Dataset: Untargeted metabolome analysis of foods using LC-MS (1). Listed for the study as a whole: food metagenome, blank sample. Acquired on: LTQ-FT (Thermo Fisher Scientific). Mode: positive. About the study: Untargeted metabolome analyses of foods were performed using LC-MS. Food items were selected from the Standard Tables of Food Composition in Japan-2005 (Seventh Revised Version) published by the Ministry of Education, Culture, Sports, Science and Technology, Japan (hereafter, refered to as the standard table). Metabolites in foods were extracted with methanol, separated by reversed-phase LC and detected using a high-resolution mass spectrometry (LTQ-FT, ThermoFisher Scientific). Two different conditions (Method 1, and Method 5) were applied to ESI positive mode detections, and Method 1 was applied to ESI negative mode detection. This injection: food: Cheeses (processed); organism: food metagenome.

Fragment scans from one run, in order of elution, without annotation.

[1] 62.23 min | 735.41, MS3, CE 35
(227.044, 0.070)|(245.000, 0.012)|(265.055, 0.015)|(326.074, 0.319)|(425.401, 0.091)|(445.583, 0.013)|(453.135, 0.133)|(471.221, 0.117)|(473.193, 0.020)|(491.257, 1.000)|(542.390, 0.073)|(552.311, 0.045)|(570.359, 0.850)|(588.253, 0.031)|(638.512, 0.089)|(689.439, 0.048)|(717.532, 0.088)

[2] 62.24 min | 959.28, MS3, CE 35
(390.015, 0.233)|(425.703, 0.049)|(453.520, 0.047)|(469.041, 0.094)|(471.479, 0.172)|(487.532, 0.099)|(570.421, 1.000)|(634.233, 0.433)|(641.385, 0.073)|(648.107, 0.043)|(715.577, 0.145)|(743.688, 0.100)|(761.350, 0.052)|(817.685, 0.049)|(860.075, 0.241)|(895.573, 0.048)|(931.488, 0.143)|(941.817, 0.101)

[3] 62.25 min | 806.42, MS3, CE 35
(245.225, 0.041)|(326.192, 0.115)|(382.161, 0.040)|(387.369, 0.054)|(397.289, 0.084)|(471.289, 0.052)|(473.217, 0.233)|(491.287, 0.738)|(496.336, 0.065)|(499.444, 0.053)|(524.352, 0.036)|(613.392, 0.117)|(623.293, 0.266)|(638.474, 0.606)|(641.395, 1.000)|(735.127, 0.072)|(735.993, 0.055)|(788.428, 0.042)

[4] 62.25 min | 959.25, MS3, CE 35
(326.284, 0.341)|(425.241, 0.387)|(471.286, 0.462)|(497.517, 0.146)|(542.468, 0.400)|(570.272, 1.000)|(588.573, 0.191)|(627.877, 0.327)|(634.027, 0.549)|(634.670, 0.235)|(641.594, 0.377)|(644.356, 0.196)|(679.506, 0.156)|(715.437, 0.233)|(860.485, 0.694)|(914.635, 0.123)|(931.611, 0.270)|(941.308, 0.218)

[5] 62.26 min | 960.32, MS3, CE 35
(326.276, 0.083)|(390.067, 0.237)|(453.232, 0.041)|(471.280, 0.067)|(487.258, 0.082)|(542.346, 0.147)|(570.280, 1.000)|(571.383, 0.069)|(605.942, 0.048)|(613.456, 0.034)|(634.252, 0.287)|(641.278, 0.210)|(715.391, 0.073)|(740.580, 0.095)|(860.333, 0.107)|(862.365, 0.035)|(931.318, 0.093)|(941.370, 0.158)

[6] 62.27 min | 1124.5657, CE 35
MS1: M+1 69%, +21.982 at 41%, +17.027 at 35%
(422.791, 0.350)|(541.444, 0.532)|(735.650, 0.726)|(749.368, 0.130)|(926.903, 0.833)|(959.208, 0.425)|(976.991, 1.000)|(985.355, 0.296)|(1069.488, 0.326)|(1106.504, 0.220)

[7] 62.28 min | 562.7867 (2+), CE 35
(166.049, 0.048)|(319.054, 0.154)|(390.132, 0.317)|(453.263, 0.044)|(480.321, 0.328)|(491.249, 0.055)|(570.429, 0.076)|(634.203, 0.077)|(641.383, 0.062)|(717.527, 0.038)|(735.422, 0.452)|(736.416, 0.055)|(806.416, 0.447)|(807.618, 0.072)|(860.256, 0.116)|(905.511, 0.038)|(959.227, 1.000)|(960.336, 0.212)

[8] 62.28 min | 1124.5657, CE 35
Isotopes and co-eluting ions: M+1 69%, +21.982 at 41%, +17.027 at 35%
(326.343, 0.030)|(490.759, 0.073)|(491.458, 0.231)|(569.918, 0.046)|(634.273, 0.027)|(652.299, 0.083)|(735.439, 1.000)|(802.481, 0.033)|(806.188, 0.090)|(860.263, 0.024)|(959.433, 0.536)|(960.697, 0.030)|(968.525, 0.059)|(1006.877, 0.086)|(1046.281, 0.133)|(1078.433, 0.034)|(1106.103, 0.043)|(1115.852, 0.145)

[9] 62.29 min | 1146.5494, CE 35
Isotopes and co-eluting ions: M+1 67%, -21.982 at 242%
(610.361, 0.024)|(628.440, 0.167)|(656.353, 0.064)|(753.547, 0.028)|(757.474, 0.181)|(828.580, 0.106)|(854.498, 0.403)|(882.490, 0.869)|(900.547, 0.123)|(927.572, 0.063)|(937.727, 0.023)|(953.563, 0.225)|(981.482, 0.146)|(999.556, 1.000)|(1074.621, 0.034)|(1084.642, 0.029)|(1100.805, 0.029)|(1128.632, 0.109)

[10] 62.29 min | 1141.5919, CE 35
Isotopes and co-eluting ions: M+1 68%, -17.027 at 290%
(641.723, 1.000)|(832.265, 0.467)|(928.162, 0.346)|(976.597, 0.223)|(1043.937, 0.152)|(1087.514, 0.674)|(1102.588, 0.929)|(1123.531, 0.444)

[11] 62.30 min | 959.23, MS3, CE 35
(319.050, 0.118)|(354.024, 0.167)|(390.129, 0.451)|(428.485, 0.319)|(471.394, 0.193)|(487.104, 0.220)|(570.258, 1.000)|(588.286, 0.118)|(634.292, 0.563)|(641.621, 0.443)|(644.289, 0.725)|(687.646, 0.150)|(733.464, 0.318)|(771.408, 0.435)|(814.576, 0.221)|(817.494, 0.089)|(931.582, 0.570)|(941.443, 0.592)

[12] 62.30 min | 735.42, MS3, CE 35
(227.036, 0.100)|(245.220, 0.018)|(265.248, 0.034)|(298.250, 0.069)|(326.138, 0.260)|(344.079, 0.032)|(374.244, 0.023)|(376.185, 0.020)|(425.221, 0.130)|(453.146, 0.048)|(471.306, 0.180)|(473.504, 0.023)|(491.389, 1.000)|(542.327, 0.182)|(552.348, 0.027)|(570.277, 0.830)|(717.019, 0.045)|(717.717, 0.048)

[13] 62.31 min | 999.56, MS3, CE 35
(511.318, 0.028)|(610.426, 0.072)|(628.434, 0.036)|(656.312, 0.035)|(674.384, 0.012)|(681.450, 0.032)|(753.470, 0.016)|(771.598, 0.040)|(780.518, 0.020)|(854.559, 0.081)|(882.502, 0.139)|(900.505, 1.000)|(937.650, 0.017)|(981.592, 0.018)

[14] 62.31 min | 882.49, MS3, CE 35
(493.452, 0.046)|(628.407, 0.109)|(656.432, 0.068)|(662.899, 0.020)|(709.505, 0.124)|(725.456, 0.092)|(753.398, 0.320)|(771.614, 0.034)|(838.518, 0.031)|(854.480, 1.000)

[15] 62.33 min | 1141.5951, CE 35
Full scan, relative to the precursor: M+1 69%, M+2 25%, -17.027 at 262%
(389.006, 0.388)|(557.625, 0.375)|(620.053, 0.123)|(679.948, 0.648)|(782.690, 0.157)|(849.620, 0.136)|(942.548, 0.891)|(976.852, 1.000)|(994.930, 0.560)|(1024.252, 0.482)|(1050.146, 0.368)|(1123.099, 0.235)|(1130.768, 0.456)

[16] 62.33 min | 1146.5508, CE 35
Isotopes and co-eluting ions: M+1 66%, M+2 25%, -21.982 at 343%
(610.457, 0.028)|(628.401, 0.145)|(656.394, 0.073)|(753.517, 0.031)|(757.545, 0.171)|(828.519, 0.089)|(854.598, 0.426)|(882.484, 0.907)|(900.637, 0.120)|(927.640, 0.056)|(953.641, 0.210)|(981.444, 0.217)|(999.578, 1.000)|(1000.626, 0.024)|(1074.623, 0.034)|(1084.590, 0.031)|(1102.744, 0.026)|(1128.581, 0.075)

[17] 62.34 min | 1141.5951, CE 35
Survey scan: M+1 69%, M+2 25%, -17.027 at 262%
(477.832, 0.074)|(715.525, 0.352)|(743.161, 0.169)|(903.310, 0.147)|(995.874, 0.429)|(1041.286, 1.000)|(1108.223, 0.178)|(1124.104, 0.081)

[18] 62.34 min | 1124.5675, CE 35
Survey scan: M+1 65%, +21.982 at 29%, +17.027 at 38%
(596.273, 0.409)|(735.387, 1.000)|(736.175, 0.946)|(815.580, 0.896)|(960.616, 0.562)|(1014.600, 0.394)|(1085.441, 0.427)

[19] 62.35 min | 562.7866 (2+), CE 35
(166.012, 0.032)|(319.007, 0.093)|(390.101, 0.210)|(391.235, 0.043)|(480.440, 0.264)|(491.288, 0.031)|(570.284, 0.038)|(634.190, 0.051)|(641.410, 0.030)|(735.429, 0.384)|(736.474, 0.132)|(806.447, 0.382)|(807.498, 0.187)|(860.230, 0.073)|(861.216, 0.035)|(905.389, 0.039)|(959.307, 1.000)|(960.325, 0.499)

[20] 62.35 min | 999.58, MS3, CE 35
(511.414, 0.029)|(610.427, 0.052)|(628.388, 0.041)|(656.299, 0.024)|(681.183, 0.011)|(771.503, 0.027)|(780.569, 0.021)|(854.491, 0.095)|(882.498, 0.142)|(900.514, 1.000)|(927.592, 0.014)|(937.567, 0.015)|(981.568, 0.025)

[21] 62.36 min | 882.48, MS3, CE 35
(493.313, 0.042)|(564.441, 0.016)|(628.414, 0.098)|(656.360, 0.089)|(663.348, 0.017)|(709.539, 0.164)|(725.498, 0.089)|(753.402, 0.328)|(771.425, 0.026)|(810.669, 0.021)|(820.661, 0.012)|(838.528, 0.031)|(854.509, 1.000)

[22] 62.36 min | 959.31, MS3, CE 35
(326.198, 0.095)|(390.134, 0.131)|(428.361, 0.058)|(443.456, 0.079)|(471.285, 0.127)|(526.197, 0.068)|(542.530, 0.148)|(545.387, 0.116)|(552.528, 0.076)|(570.397, 1.000)|(606.234, 0.080)|(634.401, 0.327)|(641.144, 0.182)|(715.612, 0.090)|(842.416, 0.113)|(860.083, 0.073)|(931.523, 0.274)|(941.578, 0.192)

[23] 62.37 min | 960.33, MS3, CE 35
(326.248, 0.076)|(390.120, 0.224)|(391.199, 0.044)|(471.326, 0.151)|(487.166, 0.175)|(542.231, 0.108)|(570.319, 1.000)|(571.166, 0.153)|(634.222, 0.314)|(635.193, 0.043)|(641.172, 0.130)|(642.054, 0.076)|(644.824, 0.043)|(818.420, 0.041)|(860.323, 0.208)|(888.376, 0.040)|(932.010, 0.109)|(942.273, 0.079)

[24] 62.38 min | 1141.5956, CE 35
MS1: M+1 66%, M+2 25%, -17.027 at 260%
(596.243, 0.869)|(839.656, 1.000)|(874.282, 0.577)|(935.547, 0.510)

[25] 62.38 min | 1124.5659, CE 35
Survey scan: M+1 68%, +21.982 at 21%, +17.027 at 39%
(491.298, 0.315)|(569.935, 0.145)|(641.594, 0.323)|(652.570, 0.127)|(735.457, 1.000)|(736.650, 0.325)|(786.137, 0.348)|(807.366, 0.749)|(860.840, 0.172)|(864.508, 0.464)|(906.313, 0.371)|(916.419, 0.126)|(958.759, 0.075)|(960.687, 0.192)|(1013.907, 0.650)|(1037.518, 0.184)|(1090.854, 0.121)|(1108.283, 0.269)

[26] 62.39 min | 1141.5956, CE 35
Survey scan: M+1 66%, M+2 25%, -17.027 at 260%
(493.356, 0.603)|(623.368, 0.472)|(772.766, 1.000)|(838.566, 0.400)|(949.895, 0.343)|(959.240, 0.539)|(994.671, 0.413)|(1036.718, 0.426)|(1066.604, 0.139)|(1114.321, 0.438)

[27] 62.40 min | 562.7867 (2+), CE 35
(319.011, 0.093)|(390.106, 0.154)|(391.232, 0.044)|(453.450, 0.032)|(471.337, 0.028)|(480.410, 0.258)|(491.350, 0.041)|(570.359, 0.045)|(634.225, 0.057)|(717.442, 0.031)|(735.375, 0.319)|(736.493, 0.125)|(806.426, 0.431)|(807.436, 0.180)|(860.198, 0.069)|(861.338, 0.045)|(959.264, 1.000)|(960.307, 0.490)

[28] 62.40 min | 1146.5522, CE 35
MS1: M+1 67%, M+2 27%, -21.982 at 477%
(564.464, 0.029)|(610.422, 0.034)|(628.480, 0.155)|(656.458, 0.060)|(753.414, 0.022)|(757.526, 0.148)|(828.531, 0.111)|(854.512, 0.441)|(882.486, 0.981)|(900.660, 0.118)|(927.616, 0.067)|(937.577, 0.023)|(953.531, 0.230)|(981.514, 0.207)|(999.567, 1.000)|(1074.583, 0.033)|(1084.515, 0.036)|(1128.618, 0.098)

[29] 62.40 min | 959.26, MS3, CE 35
(275.773, 0.149)|(297.811, 0.132)|(390.077, 0.494)|(425.495, 0.305)|(436.571, 0.144)|(470.965, 0.254)|(487.095, 0.369)|(501.185, 0.168)|(529.341, 0.178)|(542.543, 0.295)|(570.372, 0.967)|(634.060, 0.518)|(691.463, 0.182)|(697.139, 0.192)|(715.429, 0.466)|(817.422, 0.165)|(860.299, 0.377)|(941.487, 1.000)

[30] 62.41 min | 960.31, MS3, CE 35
(319.096, 0.043)|(326.238, 0.110)|(390.133, 0.183)|(425.341, 0.062)|(453.139, 0.038)|(471.215, 0.123)|(487.231, 0.069)|(542.363, 0.158)|(570.364, 1.000)|(606.003, 0.036)|(634.169, 0.336)|(641.473, 0.233)|(715.435, 0.060)|(740.591, 0.106)|(842.438, 0.035)|(860.130, 0.166)|(931.564, 0.087)|(941.507, 0.123)
